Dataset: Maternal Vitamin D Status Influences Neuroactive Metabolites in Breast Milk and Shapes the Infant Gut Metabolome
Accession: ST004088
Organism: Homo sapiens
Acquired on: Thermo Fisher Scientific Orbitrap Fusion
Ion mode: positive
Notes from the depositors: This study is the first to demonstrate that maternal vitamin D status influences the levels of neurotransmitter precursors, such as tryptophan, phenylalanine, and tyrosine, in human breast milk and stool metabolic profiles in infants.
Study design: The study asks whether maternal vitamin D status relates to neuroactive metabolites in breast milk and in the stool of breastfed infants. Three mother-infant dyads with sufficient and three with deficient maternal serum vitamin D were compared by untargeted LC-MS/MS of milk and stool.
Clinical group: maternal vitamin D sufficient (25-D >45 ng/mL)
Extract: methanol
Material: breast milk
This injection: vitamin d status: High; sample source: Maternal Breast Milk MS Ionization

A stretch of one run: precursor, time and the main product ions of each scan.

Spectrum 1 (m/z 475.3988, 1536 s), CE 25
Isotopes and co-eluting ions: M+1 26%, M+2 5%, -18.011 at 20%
[153.003 28];[155.019 20];[171.014 100];[172.014 15];[221.102 13];[239.113 27];[391.306 13];[392.308 13];[458.392 10];[475.400 48]

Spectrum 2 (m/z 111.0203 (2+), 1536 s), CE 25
[69.045 83];[87.004 41];[88.004 100];[88.503 21];[97.010 24];[99.512 51];[113.964 24];[115.964 52];[116.972 16];[133.975 19]

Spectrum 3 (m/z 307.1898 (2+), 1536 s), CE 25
[86.604 21];[97.779 22];[109.011 22];[155.019 27];[171.014 100];[202.078 69];[209.112 21];[239.113 56];[262.129 23];[583.710 23]

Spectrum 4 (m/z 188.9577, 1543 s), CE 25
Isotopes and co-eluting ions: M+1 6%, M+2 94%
[106.904 100];[147.931 44];[165.942 9];[188.958 6]

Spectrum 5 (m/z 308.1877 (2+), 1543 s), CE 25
[104.299 34];[131.158 30];[150.931 46];[150.938 50];[171.014 80];[173.542 38];[202.078 100];[215.139 31];[344.677 39];[525.370 31]

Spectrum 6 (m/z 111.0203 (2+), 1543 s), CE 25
[69.045 100];[87.004 19];[97.009 86];[98.512 21];[99.512 29];[108.517 68];[111.020 45];[115.964 46];[133.975 32];[156.990 19]

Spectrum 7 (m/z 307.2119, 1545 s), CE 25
[129.990 14];[150.926 15];[150.938 18];[153.003 24];[171.014 100];[202.078 56];[214.930 17];[221.102 20];[239.113 50];[307.212 54]

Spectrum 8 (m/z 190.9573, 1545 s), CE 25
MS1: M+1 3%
[59.049 5];[106.905 3];[108.904 100];[149.023 10];[149.931 55];[167.055 3];[167.941 10];[169.035 3]

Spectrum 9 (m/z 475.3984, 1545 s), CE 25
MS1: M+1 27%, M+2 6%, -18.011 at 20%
[155.019 17];[171.014 100];[172.014 6];[194.030 23];[223.118 9];[239.113 42];[262.129 9];[391.306 16];[407.300 6];[475.400 30]

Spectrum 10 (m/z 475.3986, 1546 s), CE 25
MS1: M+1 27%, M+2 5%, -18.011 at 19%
[155.019 16];[171.014 100];[172.014 19];[194.030 23];[239.113 34];[240.114 12];[262.129 9];[391.306 13];[392.308 10];[475.400 82]

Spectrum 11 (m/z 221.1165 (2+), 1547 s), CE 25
[115.210 23];[145.708 22];[147.925 24];[173.544 100];[202.078 72];[270.970 22];[314.068 24];[338.784 24];[354.405 23];[430.173 22]

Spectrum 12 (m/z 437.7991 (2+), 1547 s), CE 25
[202.078 49];[211.206 43];[227.200 34];[285.243 34];[312.187 31];[417.287 100];[417.789 37];[418.286 40];[605.357 25];[623.367 65]

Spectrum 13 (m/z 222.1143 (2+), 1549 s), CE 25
[120.552 9];[147.196 9];[173.546 14];[177.127 10];[190.578 8];[198.978 13];[202.078 26];[225.043 100];[227.022 10];[283.320 9]

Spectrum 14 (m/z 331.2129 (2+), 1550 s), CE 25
[98.984 30];[171.014 100];[172.014 14];[194.030 22];[239.113 55];[240.114 18];[262.129 17];[307.212 72];[308.214 39];[331.209 18]

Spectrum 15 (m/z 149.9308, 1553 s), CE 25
[67.029 100];[121.040 68]

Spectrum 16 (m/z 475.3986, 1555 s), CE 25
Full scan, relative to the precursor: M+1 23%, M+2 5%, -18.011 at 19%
[155.019 16];[171.014 100];[172.014 6];[194.030 22];[223.118 7];[239.113 34];[262.129 8];[391.306 14];[407.301 5];[475.399 70]

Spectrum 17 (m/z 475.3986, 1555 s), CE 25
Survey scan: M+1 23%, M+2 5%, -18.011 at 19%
[153.003 26];[155.019 19];[171.014 100];[172.014 17];[221.102 13];[239.113 28];[391.306 14];[457.389 13];[458.392 14];[475.400 89]

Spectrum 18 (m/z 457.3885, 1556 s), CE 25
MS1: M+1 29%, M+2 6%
[88.076 44];[121.854 25];[171.014 100];[194.030 39];[202.078 88];[208.165 27];[267.075 31];[345.173 33];[376.233 31];[417.286 56]

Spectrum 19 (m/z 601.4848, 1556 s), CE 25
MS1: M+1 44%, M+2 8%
[197.012 9];[198.991 4];[213.007 14];[214.986 16];[229.001 42];[267.090 7];[281.105 9];[283.085 5];[297.100 5];[601.485 100]

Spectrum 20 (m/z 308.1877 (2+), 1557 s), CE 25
[79.249 38];[87.554 34];[133.204 35];[171.014 46];[173.546 62];[202.078 100];[214.934 34];[218.025 41];[239.113 72];[560.440 33]

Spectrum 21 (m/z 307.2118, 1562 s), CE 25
[113.035 17];[171.014 100];[172.014 20];[202.078 60];[239.113 46];[307.212 68]

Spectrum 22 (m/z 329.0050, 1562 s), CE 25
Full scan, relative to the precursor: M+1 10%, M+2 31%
[98.984 100];[155.019 8];[171.014 34];[174.992 16];[176.989 8];[194.030 8];[202.078 10];[239.113 19];[252.998 6];[307.212 20]

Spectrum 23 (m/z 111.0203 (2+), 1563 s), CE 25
[69.045 100];[97.009 80];[98.512 18];[99.512 35];[100.011 23];[106.015 28];[108.517 78];[111.020 47];[115.964 31];[133.975 22]

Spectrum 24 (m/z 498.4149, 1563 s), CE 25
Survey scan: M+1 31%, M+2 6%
[153.003 26];[155.019 16];[171.014 94];[221.102 18];[223.118 10];[239.113 33];[391.306 21];[457.389 16];[475.399 100];[476.401 32]

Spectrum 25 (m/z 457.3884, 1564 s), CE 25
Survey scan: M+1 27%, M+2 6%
[67.086 27];[88.076 56];[133.081 27];[150.934 33];[155.019 29];[171.014 100];[202.078 79]

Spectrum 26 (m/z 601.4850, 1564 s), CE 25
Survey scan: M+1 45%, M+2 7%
[197.012 7];[198.991 4];[213.007 13];[214.986 13];[229.001 38];[267.090 7];[281.106 8];[283.085 5];[297.100 5];[601.485 100]

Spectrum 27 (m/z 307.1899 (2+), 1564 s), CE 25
[147.829 24];[171.014 80];[173.544 100];[202.078 68];[223.064 24];[239.113 39];[246.518 24];[346.082 26];[368.849 26];[380.660 30]

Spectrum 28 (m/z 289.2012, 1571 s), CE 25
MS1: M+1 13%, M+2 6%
[57.070 39];[71.085 35];[110.849 28];[123.121 33];[202.078 100];[227.200 60]

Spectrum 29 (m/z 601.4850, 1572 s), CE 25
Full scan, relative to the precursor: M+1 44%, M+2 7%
[197.012 8];[213.007 14];[214.986 11];[229.001 35];[232.996 7];[247.012 12];[252.017 10];[267.090 6];[281.106 10];[601.486 100]

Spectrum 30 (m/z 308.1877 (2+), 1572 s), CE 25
[77.817 28];[106.455 34];[150.939 41];[150.961 28];[159.245 30];[171.014 76];[173.546 43];[202.078 100];[239.114 36];[241.588 32]

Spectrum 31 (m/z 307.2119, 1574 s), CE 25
[67.995 18];[171.014 100];[202.078 65];[239.113 47];[307.212 63]

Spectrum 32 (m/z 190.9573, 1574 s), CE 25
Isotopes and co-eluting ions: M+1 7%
[59.049 4];[108.904 100];[149.023 9];[149.931 47];[167.941 9]

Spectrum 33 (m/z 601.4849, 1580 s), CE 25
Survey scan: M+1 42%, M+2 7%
[197.012 11];[213.007 17];[214.986 17];[229.002 55];[230.002 12];[232.996 9];[247.012 15];[252.017 16];[281.106 9];[601.486 100]

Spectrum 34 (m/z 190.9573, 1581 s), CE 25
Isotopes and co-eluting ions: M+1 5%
[59.049 5];[106.904 4];[108.904 100];[149.023 7];[149.931 52];[167.941 9]

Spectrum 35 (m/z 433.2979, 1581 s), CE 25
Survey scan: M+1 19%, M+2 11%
[213.007 4];[214.986 4];[229.001 12];[281.105 4];[283.085 4];[393.297 100];[433.298 16]

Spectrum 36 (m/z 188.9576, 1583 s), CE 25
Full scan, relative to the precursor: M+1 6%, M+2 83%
[106.904 100];[147.931 48];[165.942 11];[188.958 3]

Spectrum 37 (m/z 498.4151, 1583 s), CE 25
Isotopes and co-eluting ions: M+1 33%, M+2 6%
[155.019 16];[171.014 100];[172.014 6];[178.035 5];[194.030 24];[223.118 7];[239.113 36];[262.129 8];[391.306 12];[475.399 16]

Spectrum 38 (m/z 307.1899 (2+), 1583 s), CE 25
[87.429 28];[87.841 29];[128.122 28];[138.178 28];[140.173 29];[171.014 100];[173.548 30];[202.078 98];[239.113 50];[395.654 31]

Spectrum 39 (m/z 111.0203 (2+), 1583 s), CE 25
[69.045 100];[87.004 17];[88.004 100];[88.503 18];[97.009 29];[99.512 49];[113.964 14];[115.964 48];[116.972 14];[133.975 17]

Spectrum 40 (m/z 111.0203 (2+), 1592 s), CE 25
[69.045 100];[97.010 64];[99.512 34];[100.011 15];[106.015 15];[108.518 49];[111.020 45];[115.964 28];[133.975 12];[202.078 14]

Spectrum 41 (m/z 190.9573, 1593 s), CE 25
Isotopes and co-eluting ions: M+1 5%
[59.049 5];[108.904 100];[149.023 7];[149.931 49];[167.941 9]

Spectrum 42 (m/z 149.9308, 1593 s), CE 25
[97.903 100];[105.972 100];[109.076 99]

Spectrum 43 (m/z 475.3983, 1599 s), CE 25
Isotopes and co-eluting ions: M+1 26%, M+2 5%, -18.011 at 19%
[155.019 15];[171.014 100];[172.014 6];[194.030 22];[223.118 6];[239.113 30];[262.129 8];[391.306 13];[407.301 5];[475.399 96]

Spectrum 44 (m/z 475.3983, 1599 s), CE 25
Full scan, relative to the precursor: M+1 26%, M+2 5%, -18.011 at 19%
[153.003 29];[155.019 20];[171.014 100];[172.014 15];[173.011 9];[221.102 10];[239.113 23];[391.306 8];[458.391 9];[475.399 52]

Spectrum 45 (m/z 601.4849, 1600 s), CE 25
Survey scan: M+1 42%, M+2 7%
[197.012 4];[198.991 3];[213.007 7];[214.986 7];[229.001 22];[267.090 4];[281.106 6];[283.085 4];[297.101 3];[601.486 100]

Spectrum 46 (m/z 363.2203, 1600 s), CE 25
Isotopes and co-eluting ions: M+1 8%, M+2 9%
[197.012 9];[202.078 10];[211.027 37];[227.022 56];[229.001 44];[247.012 17];[250.039 12];[252.018 9];[281.105 12];[363.221 100]

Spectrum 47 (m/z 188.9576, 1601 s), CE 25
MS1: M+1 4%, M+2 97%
[106.904 100];[147.931 51];[165.942 12]

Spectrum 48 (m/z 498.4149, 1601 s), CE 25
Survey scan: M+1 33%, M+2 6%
[155.019 15];[171.014 100];[172.014 6];[194.030 24];[223.118 9];[239.113 48];[262.129 12];[391.306 18];[407.301 7];[475.399 16]

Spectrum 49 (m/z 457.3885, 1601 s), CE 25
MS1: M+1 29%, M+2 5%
[88.076 59];[88.122 30];[153.003 37];[166.892 32];[171.014 77];[202.078 100];[273.203 30];[312.076 32];[347.147 30];[348.348 32]

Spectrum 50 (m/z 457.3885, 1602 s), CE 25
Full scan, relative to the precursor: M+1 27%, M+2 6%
[67.818 25];[88.076 71];[94.793 27];[98.817 26];[119.484 27];[171.015 52];[173.543 62];[173.550 41];[202.078 100];[425.602 38]

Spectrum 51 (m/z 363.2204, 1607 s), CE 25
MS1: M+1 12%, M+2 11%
[211.027 34];[213.007 15];[227.022 72];[228.023 9];[229.001 50];[247.012 17];[250.038 10];[252.017 13];[281.106 10];[363.220 100]

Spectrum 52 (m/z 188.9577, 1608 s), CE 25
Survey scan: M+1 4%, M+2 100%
[106.904 100];[147.931 50];[165.942 11];[188.957 9]

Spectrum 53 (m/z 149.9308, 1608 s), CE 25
[67.029 100];[97.118 89];[109.076 84];[114.945 96];[130.971 79];[135.944 88];[142.120 92]

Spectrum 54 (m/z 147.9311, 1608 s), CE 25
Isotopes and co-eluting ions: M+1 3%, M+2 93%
[64.927 39];[83.049 4];[105.954 9];[123.964 100];[124.967 3];[129.054 5]

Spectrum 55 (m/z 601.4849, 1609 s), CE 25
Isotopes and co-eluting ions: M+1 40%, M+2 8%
[197.012 5];[213.007 8];[214.986 8];[229.001 25];[247.012 3];[267.090 5];[281.105 8];[283.085 4];[297.100 3];[601.486 100]

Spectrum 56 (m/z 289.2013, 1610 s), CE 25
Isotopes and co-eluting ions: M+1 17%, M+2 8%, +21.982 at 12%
[57.070 28];[58.916 33];[66.010 29];[97.930 37];[106.086 32];[119.935 28];[150.935 64];[150.941 47];[202.078 100];[227.201 55]

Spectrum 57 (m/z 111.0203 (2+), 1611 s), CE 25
[69.045 100];[97.010 51];[98.512 9];[99.512 19];[106.015 10];[108.518 46];[111.020 26];[115.964 21];[133.974 12];[202.078 13]

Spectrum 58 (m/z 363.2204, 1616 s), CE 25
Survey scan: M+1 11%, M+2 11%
[197.012 13];[211.027 47];[213.007 21];[227.022 82];[229.001 59];[247.012 19];[250.038 12];[252.018 14];[281.106 11];[363.220 100]

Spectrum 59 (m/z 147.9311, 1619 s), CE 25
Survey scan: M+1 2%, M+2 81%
[64.927 27];[101.060 6];[123.964 100];[129.055 4]

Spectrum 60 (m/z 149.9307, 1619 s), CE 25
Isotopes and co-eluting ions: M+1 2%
[62.999 96];[67.029 100];[75.952 85];[90.951 94]
